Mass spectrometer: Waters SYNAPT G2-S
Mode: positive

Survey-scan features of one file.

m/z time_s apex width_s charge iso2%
176.0659 428 1.7e3 29 - -
582.2961 428 1.7e3 21 - -
117.1028 428 1.6e3 17 - -
828.5486 428 1.5e3 42 - -
298.1853 428 1.5e3 38 - -
204.1126 428 1.5e3 22 - -
171.1490 428 1.4e3 29 - -
701.4111 428 1.4e3 34 - -
190.1429 428 1.3e3 17 - -
290.2077 428 1.2e3 29 - -
194.1182 428 1.1e3 38 - -
664.4573 428 9.8e2 72 - -
346.0038 428 9.8e2 29 - -
215.1026 428 8.0e2 24 - -
812.6072 428 7.8e2 38 - -
156.0770 428 6.1e2 54 - -
355.2625 432 8.9e3 21 - -
844.5208 432 6.2e3 21 1 -
125.0714 432 6.0e3 17 - -
134.1182 432 4.2e3 33 - -
186.0761 432 4.1e3 12 - -
126.0552 432 4.0e3 12 - -
822.5320 432 3.2e3 21 - -
430.3151 432 3.1e3 17 - -
780.5474 432 3.0e3 46 - -
585.2860 432 2.7e3 21 1 -
558.2952 432 2.7e3 21 - -
168.0663 432 2.4e3 12 - -
129.1390 432 2.4e3 21 - -
761.5797 432 1.9e3 22 - -
848.5471 432 1.5e3 24 - -
409.1831 432 1.5e3 129 - -
213.1233 432 1.5e3 55 - -
170.0493 432 1.4e3 34 - -
778.3980 432 1.4e3 29 - -
439.1925 432 1.3e3 104 - -
546.3526 432 1.2e3 21 - -
142.0866 432 1.2e3 41 - -
209.0897 432 1.1e3 33 - -
615.3104 432 1.1e3 21 - -
805.5526 432 1.1e3 50 - -
631.2899 432 1.0e3 17 - -
147.0771 432 1.0e3 55 - -
527.2458 432 9.0e2 91 - -
545.3401 432 9.0e2 17 - -
255.0909 432 9.0e2 21 - -
830.5675 432 8.8e2 43 - -
271.2038 432 8.3e2 50 - -
224.1288 432 8.1e2 21 - -
608.3051 432 7.4e2 29 - -
591.3166 437 7.2e3 17 - -
344.0665 437 6.6e3 21 - -
178.1440 437 2.7e3 29 - -
762.2210 437 1.8e3 29 - -
530.2989 437 1.3e3 25 - -
486.3125 437 1.1e3 17 - -
282.0554 437 9.9e2 21 - -
429.0869 437 9.1e2 50 - -
461.2526 440 3.4e3 16 - -
350.2180 440 3.3e3 12 - -
297.1789 440 2.7e3 26 - -
102.0555 440 1.9e3 38 - -
112.8966 440 1.3e3 46 - -
252.0520 440 1.3e3 24 - -
176.8759 440 1.2e3 37 - -
208.0145 440 1.0e3 16 - -
346.3097 440 1.0e3 125 - -
678.2267 440 8.8e2 12 - -
339.0988 440 7.6e2 26 - -
622.2590 440 6.9e2 32 - -
154.0834 440 6.5e2 16 - -
764.5216 440 5.3e2 32 - -
223.1079 445 4.7e3 12 - -
299.1366 445 4.4e3 12 - -
640.2710 445 3.2e3 46 1 -
624.2760 445 1.6e3 16 - -
132.1024 449 8.6e3 17 - -
159.0655 449 2.8e3 16 - -
373.2748 449 1.5e3 12 - -
148.1338 449 1.1e3 25 - -
153.0657 452 7.5e3 33 - -
357.2778 452 1.8e3 16 - -
188.0055 452 1.7e3 29 - -
111.0557 452 1.7e3 24 - -
761.3839 452 5.0e2 53 - -
240.1094 457 7.8e3 13 - -
133.0326 457 5.4e3 25 - -
171.0771 457 4.5e3 17 - -
305.1238 457 4.0e3 13 - -
189.1350 457 3.7e3 33 - -
238.0935 457 3.2e3 13 - -
181.0976 457 2.3e3 29 - -
176.1284 457 1.4e3 37 - -
140.0023 457 9.5e2 34 - -
150.0580 457 8.0e2 22 - -
104.0538 457 6.6e2 22 - -
515.5434 457 5.1e2 29 - -
388.3936 461 5.7e2 29 - -
133.0638 461 4.0e2 32 - -
503.1073 461 3.8e2 24 - -
613.1566 461 3.7e2 29 - -
520.3446 465 9.9e2 25 - -
656.2662 469 2.8e3 25 - -
160.9018 469 1.0e3 25 - -
433.2487 474 2.9e3 12 - -
222.1702 474 1.0e3 24 - -
780.5549 474 9.4e2 29 - -
663.4455 474 8.5e2 34 - -
133.0869 474 6.4e2 32 - -
181.1706 474 6.3e2 20 - -
282.0673 477 8.7e3 12 - -
208.1699 477 5.0e3 32 1 -
244.1116 477 2.6e3 16 - -
178.1442 477 2.4e3 34 - -
260.0753 477 1.2e3 49 - -
522.3608 477 9.6e2 29 - -
365.1595 477 9.1e2 58 - -
673.3393 477 7.4e2 49 - -
481.2730 477 5.7e2 29 - -
285.2216 477 5.2e2 36 - -
439.1006 481 8.4e3 29 1 -
477.0551 481 2.6e3 16 - -
463.2631 481 6.7e2 29 - -
322.2127 481 4.9e2 29 - -
791.0438 486 5.1e3 13 - -
444.1625 486 3.8e3 17 - -
501.0643 486 3.5e3 13 - -
376.0506 486 3.5e3 13 - -
289.9873 486 2.0e3 38 - -
147.9921 486 1.8e3 33 - -
833.2541 486 9.1e2 29 - -
428.1882 486 9.0e2 16 - -
165.9659 486 7.8e2 17 - -
305.1244 489 8.2e3 17 - -
826.9968 489 4.4e3 41 - -
290.9814 489 3.2e3 33 - -
417.9932 489 1.2e3 29 - -
325.1612 489 9.3e2 25 - -
344.0317 494 7.2e3 47 - -
174.1125 494 3.5e3 17 - -
835.0088 494 1.9e3 33 - -
828.9945 494 1.6e3 29 - -
328.0544 494 1.5e3 33 - -
761.9106 494 1.3e3 25 - -
783.5598 494 8.2e2 32 - -
145.0499 498 8.2e3 17 - -
292.2018 498 7.7e3 33 - -
233.0634 498 6.7e3 24 - -
185.9602 498 6.6e3 41 - -
473.9349 498 5.9e3 24 - -
469.0461 498 5.5e3 38 - -
348.9302 498 5.2e3 33 - -
310.9660 498 5.2e3 29 - -
364.9039 498 4.9e3 17 - -
281.0497 498 4.6e3 21 - -
833.0086 498 4.5e3 46 - -
848.9813 498 4.5e3 43 - -
489.9093 498 4.4e3 21 - -
636.9064 498 4.0e3 17 - -
332.9562 498 3.3e3 36 - -
598.9476 498 3.2e3 24 - -
169.9862 498 3.2e3 36 - -
326.9405 498 3.1e3 36 - -
620.9324 498 3.1e3 17 - -
457.9595 498 2.9e3 21 - -
511.8991 498 2.9e3 33 - -
495.9257 498 2.8e3 33 - -
240.1020 498 2.4e3 16 - -
129.1026 498 2.4e3 21 - -
614.9243 498 1.8e3 26 - -
319.1389 498 1.7e3 21 - -
707.9925 498 1.5e3 29 - -
350.9275 498 1.4e3 33 - -
652.8759 498 1.3e3 25 - -
622.9279 498 1.2e3 13 - -
374.0424 498 1.2e3 21 - -
739.9318 498 1.1e3 26 - -
767.9280 498 1.0e3 25 - -
316.9821 498 9.8e2 26 - -
561.0045 498 9.4e2 26 - -
629.3190 498 8.2e2 25 - -
702.9872 498 7.4e2 26 - -
350.1221 498 6.8e2 34 - -
182.0818 503 8.2e3 16 - -
118.0657 503 7.1e3 16 - -
609.3024 503 6.6e3 21 1 -
435.9796 503 5.4e3 38 - -
200.1760 503 4.9e3 21 - -
451.9537 503 4.9e3 38 - -
723.9637 503 2.3e3 21 - -
124.0249 503 2.1e3 45 - -
230.1860 503 2.1e3 21 - -
355.2642 503 2.0e3 21 - -
144.0482 503 1.9e3 21 - -
560.9939 503 1.8e3 34 - -
576.9660 503 1.6e3 33 - -
582.9741 503 1.6e3 33 - -
420.0053 503 1.5e3 29 - -
395.1677 503 1.5e3 21 - -
156.1500 503 1.4e3 21 - -
158.9971 503 1.2e3 24 - -
453.9512 503 1.2e3 26 - -
491.9065 503 1.0e3 29 - -
498.3423 503 1.0e3 24 - -
337.2530 503 6.9e2 41 - -
205.0686 506 8.4e3 26 - -
686.0102 506 4.6e3 43 - -
129.1390 506 3.9e3 21 - -
255.1449 506 3.8e3 17 - -
134.1181 506 3.8e3 29 - -
112.1128 506 3.1e3 21 - -
275.1754 506 2.9e3 29 - -
400.0197 506 2.8e3 33 - -
374.2314 506 2.8e3 16 - -
171.1491 506 1.9e3 29 - -
122.0716 506 1.9e3 26 - -
146.1657 506 1.2e3 24 - -
169.1337 506 9.1e2 24 - -
833.2385 510 3.9e3 33 - -
421.1837 510 3.3e3 26 - -
818.4172 510 3.0e3 16 - -
189.1346 510 2.7e3 59 - -
203.1504 510 1.2e3 29 - -
251.0366 515 8.9e3 17 - -
132.1023 515 8.1e3 21 - -
148.0043 515 7.9e3 21 - -
398.0197 515 6.5e3 30 - -
376.0500 515 6.3e3 12 - -
501.0646 515 5.8e3 12 - -
212.1282 515 5.2e3 17 - -
366.2132 515 5.1e3 12 - -
832.5792 515 5.1e3 21 - -
270.0098 515 5.0e3 12 - -
383.2285 515 4.8e3 30 - -
648.0559 515 4.7e3 17 - -
482.2005 515 3.5e3 30 - -
165.9754 515 2.8e3 12 - -
166.0867 515 1.8e3 33 - -
316.1363 519 9.0e3 30 - -
332.1104 519 7.2e3 30 - -
520.3383 519 7.0e3 42 - -
524.3697 519 6.9e3 37 1 -
813.0250 519 5.9e3 50 - -
544.3384 519 5.7e3 30 - -
522.3536 519 5.6e3 37 - -
130.0504 519 5.5e3 35 - -
292.1183 519 3.9e3 30 - -
215.1029 519 3.9e3 47 - -
155.0821 519 2.9e3 33 - -
341.1219 519 2.9e3 21 - -
579.2552 519 2.5e3 14 - -
291.1539 519 2.3e3 25 - -
184.0738 524 8.8e3 22 - -
797.4157 524 8.7e3 30 1 -
206.1024 524 6.3e3 37 - -
626.2966 524 6.2e3 14 - -
784.5810 524 4.8e3 38 1 -
568.3380 524 4.3e3 37 - -
188.0919 524 4.1e3 33 - -
835.3706 524 3.7e3 30 - -
169.0612 524 3.5e3 21 - -
251.1137 524 3.3e3 30 - -
197.0920 524 2.9e3 17 - -
309.1652 524 2.9e3 33 - -
243.0954 524 2.8e3 46 - -
497.2340 524 2.5e3 38 - -
225.1239 524 2.5e3 37 - -
301.2165 524 2.4e3 17 - -
413.2111 524 2.3e3 25 - -
273.1439 524 1.8e3 26 - -
483.2264 524 1.7e3 26 - -
171.0767 527 8.9e3 12 - -
371.1325 527 8.5e3 26 - -
324.1284 527 8.3e3 17 - -
534.2943 527 8.1e3 25 1 -
407.0749 527 7.7e3 17 - -
291.0694 527 7.6e3 17 - -
212.1044 527 7.5e3 25 - -
141.0664 527 6.0e3 17 - -
359.2632 527 5.7e3 21 - -
153.0659 527 5.5e3 21 - -
808.5791 527 5.1e3 30 1 -
219.0976 527 3.8e3 33 - -
804.5490 527 3.7e3 25 - -
562.3250 527 3.5e3 16 - -
546.3511 527 3.4e3 22 - -
438.1755 527 3.4e3 25 - -
560.3106 527 3.3e3 39 - -
126.0553 527 3.0e3 25 - -
186.0764 527 3.0e3 30 - -
609.3432 527 3.0e3 21 - -
385.1121 527 2.7e3 21 - -
810.5965 527 2.4e3 56 - -
761.5865 527 2.2e3 60 - -
366.0950 527 2.1e3 47 - -
243.1697 527 1.9e3 30 - -
472.2866 532 9.0e3 16 - -
518.3194 532 7.5e3 21 - -
780.5485 532 7.4e3 21 1 -
641.3486 532 7.4e3 21 - -
759.5709 532 7.0e3 60 - -
180.0870 532 6.5e3 16 - -
844.5231 532 6.4e3 21 - -
783.5692 532 5.6e3 38 - -
306.1183 532 5.4e3 16 - -
820.5233 532 5.0e3 21 - -
222.0968 532 4.3e3 16 - -
551.3013 532 4.2e3 33 - -
468.1849 532 4.1e3 17 - -
539.2233 532 4.0e3 25 - -
786.5968 532 3.7e3 60 - -
558.2951 532 3.4e3 25 - -
196.0961 532 3.2e3 39 - -
259.0892 532 3.1e3 26 - -
199.1089 532 2.1e3 26 - -
268.2635 532 1.8e3 63 - -
308.2175 536 7.8e3 17 - -
227.1030 536 7.4e3 35 - -
209.0923 536 7.0e3 35 - -
567.3854 536 6.5e3 30 - -
505.7753 536 5.1e3 30 2 -
158.1292 536 4.9e3 17 - -
217.1186 536 4.7e3 42 - -
362.1041 536 4.2e3 21 - -
497.2719 536 2.7e3 16 - -
236.0799 545 8.1e3 22 - -
193.0649 545 6.9e3 17 - -
626.3865 545 6.5e3 17 - -
408.0556 545 6.3e3 14 - -
376.0870 545 6.1e3 21 - -
171.0227 545 5.5e3 14 - -
370.1004 545 5.4e3 26 - -
255.0915 545 3.5e3 22 - -
198.1251 545 2.5e3 17 - -
227.1141 549 5.2e3 22 - -
458.2490 549 3.7e3 21 - -
220.1065 549 2.1e3 17 - -
120.1024 549 1.9e3 30 - -
361.3661 549 1.6e3 77 - -
239.1132 554 8.6e3 17 - -
731.3964 554 7.9e3 22 3 -
310.1755 554 3.4e3 42 - -
187.1449 554 2.1e3 17 - -
209.1538 554 1.8e3 21 - -
655.3196 554 1.8e3 17 - -
224.1284 554 1.6e3 17 - -
514.5335 554 1.6e3 115 - -
281.0513 554 1.4e3 25 - -
240.2690 554 1.1e3 17 - -
235.1191 557 8.7e3 21 - -
213.1237 557 6.1e3 25 - -
760.5796 557 5.5e3 60 - -
283.1230 557 5.1e3 26 - -
240.2324 557 5.0e3 67 - -
208.1700 557 4.4e3 38 - -
369.2486 557 3.3e3 35 - -
166.0861 557 2.4e3 26 - -
194.1181 557 2.3e3 25 - -
120.0814 557 2.3e3 26 - -
130.0869 557 2.2e3 21 - -
355.0691 557 2.1e3 25 - -
280.0978 557 1.9e3 38 - -
230.2483 557 1.9e3 25 - -
169.1341 557 1.8e3 30 - -
158.1178 557 1.7e3 22 - -
194.1542 557 1.4e3 17 - -
326.3781 557 1.2e3 33 - -
684.2017 562 8.4e3 42 1 52
274.0354 562 7.9e3 12 - -
310.0564 562 5.0e3 12 - -
492.2584 562 4.5e3 21 2 -
472.1797 562 4.2e3 51 - -
188.1394 562 2.3e3 21 - -
798.4032 562 1.7e3 35 - -
458.4717 562 1.3e3 119 - -
512.1916 566 5.7e3 17 - -
348.0715 566 4.9e3 12 - -
611.1839 566 1.6e3 47 - -
310.9340 570 4.3e3 12 - -
823.5314 570 2.2e3 17 - -
846.5332 575 5.5e3 25 - -
328.0285 575 5.3e3 16 - -
824.5537 575 5.1e3 25 1 -
779.1480 575 3.6e3 17 - -
848.5520 575 3.5e3 21 1 -
701.4078 575 2.3e3 47 - -
725.7946 575 1.1e3 30 - -
822.5380 578 6.3e3 33 1 -
306.0072 578 5.3e3 21 - -
395.2044 578 5.1e3 26 - -
156.0428 578 4.2e3 26 - -
246.9331 578 3.0e3 17 - -
818.5072 578 2.4e3 21 - -
612.1821 578 1.7e3 43 - -
197.9757 583 7.1e3 14 - -
351.0682 583 5.0e3 21 - -
189.9073 583 3.9e3 17 - -
151.9513 583 2.8e3 17 - -
249.0036 583 2.8e3 25 - -
293.9534 583 2.2e3 21 - -
